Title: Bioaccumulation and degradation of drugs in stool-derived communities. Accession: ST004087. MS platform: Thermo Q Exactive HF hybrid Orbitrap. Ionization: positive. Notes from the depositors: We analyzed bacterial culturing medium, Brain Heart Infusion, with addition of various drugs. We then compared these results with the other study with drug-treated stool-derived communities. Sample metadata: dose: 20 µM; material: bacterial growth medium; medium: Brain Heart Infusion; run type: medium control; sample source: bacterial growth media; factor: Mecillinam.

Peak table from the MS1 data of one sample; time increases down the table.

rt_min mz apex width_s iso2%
1.06 367.1487 4.1e5 10 -
1.06 281.0221 4.1e5 4 -
1.06 184.1160 4.0e5 12 -
1.07 322.0486 3.8e6 5 12
1.07 453.1981 3.0e6 3 -
1.07 440.2143 1.3e6 4 -
1.07 363.0750 8.3e5 4 38
1.07 229.0642 8.1e5 6 -
1.07 346.1701 6.4e5 9 -
1.08 507.1175 1.1e6 4 -
1.08 217.1336 3.8e5 8 -
1.08 185.0710 3.7e5 6 -
1.08 198.0757 3.4e5 16 -
1.08 74.0970 4.0e6 2 -
1.08 624.1782 9.7e5 5 24
1.08 541.1053 6.1e5 3 -
1.08 164.1264 4.3e5 6 -
1.09 157.1336 7.3e5 7 -
1.09 222.0794 5.6e5 8 -
1.09 328.1594 4.7e5 6 -
1.10 509.1330 4.7e5 4 -
1.10 261.0905 2.5e6 6 -
1.10 438.1986 1.9e6 4 -
1.10 138.0914 8.1e5 16 -
1.11 229.1333 3.1e6 15 -
1.11 185.1285 8.9e5 9 -
1.11 492.1178 5.8e5 5 -
1.11 160.0429 5.2e5 8 -
1.11 214.1076 5.0e5 10 -
1.12 198.1238 3.6e6 8 -
1.12 366.1459 1.7e6 9 -
1.12 171.1492 8.3e5 93 -
1.12 253.1183 8.3e5 12 -
1.12 356.0363 5.8e5 6 -
1.12 240.1344 5.2e5 9 -
1.12 86.0398 4.7e5 8 -
1.12 526.1056 4.2e5 5 -
1.12 460.1803 4.2e5 4 -
1.12 382.1198 3.8e5 10 -
1.12 648.3280 4.2e5 4 -
1.12 374.2286 3.8e5 13 -
1.12 279.0832 3.7e5 10 -
1.12 626.1936 3.6e5 4 -
1.12 97.0400 3.5e5 19 -
1.13 229.1184 4.7e6 6 -
1.13 166.0976 3.1e6 15 -
1.13 105.0662 6.7e5 6 -
1.13 232.0830 6.0e5 9 -
1.13 258.1337 5.9e5 16 -
1.13 218.1540 4.2e5 48 -
1.13 588.2520 3.8e5 5 -
1.13 279.1592 3.6e5 10 -
1.14 158.0813 4.4e6 4 -
1.14 123.0918 3.7e6 2 -
1.14 247.1112 3.2e6 10 -
1.14 153.0659 2.2e6 4 -
1.14 227.1218 2.0e6 7 -
1.14 176.0918 1.3e6 4 -
1.14 324.0643 1.1e6 6 -
1.14 181.0795 9.7e5 6 -
1.14 116.1072 8.7e5 6 -
1.14 214.1339 8.6e5 10 -
1.14 182.1005 7.9e5 8 -
1.14 355.1864 3.6e5 6 -
1.15 152.0706 1.6e6 8 -
1.15 193.0584 8.5e5 4 -
1.15 84.0448 7.6e5 10 -
1.15 494.1339 5.0e5 5 -
1.15 198.0873 4.7e5 7 -
1.15 117.0661 4.5e5 6 -
1.16 251.1756 7.9e5 13 -
1.16 72.0449 4.7e5 7 -
1.16 190.0975 4.6e5 9 -
1.16 371.2290 3.5e5 8 -
1.16 404.1541 3.4e5 4 -
1.16 234.0850 2.3e6 7 -
1.16 129.0660 1.1e6 7 -
1.16 423.1989 7.5e5 6 -
1.16 213.1003 7.2e5 6 -
1.16 136.0428 5.6e5 6 -
1.16 303.1484 4.4e5 8 -
1.16 445.1812 4.0e5 3 -
1.17 100.0397 1.4e6 6 -
1.17 213.0872 7.7e5 5 -
1.18 248.1009 1.6e6 5 -
1.18 312.0278 1.3e6 6 -
1.18 477.1184 7.4e5 4 -
1.19 290.1534 4.4e6 7 5
1.19 267.0775 3.0e6 6 -
1.19 138.1108 2.8e6 8 -
1.19 215.1179 2.0e6 8 -
1.19 307.0489 9.8e5 6 -
1.19 233.1132 8.9e5 15 -
1.19 283.0514 8.2e5 6 -
1.19 271.1765 5.4e5 7 -
1.19 61.2742 4.6e5 8 -
1.19 509.2124 4.0e5 4 -
1.19 227.0851 3.7e5 9 -
1.19 156.1133 1.0e6 8 -
1.19 61.2732 6.2e5 8 -
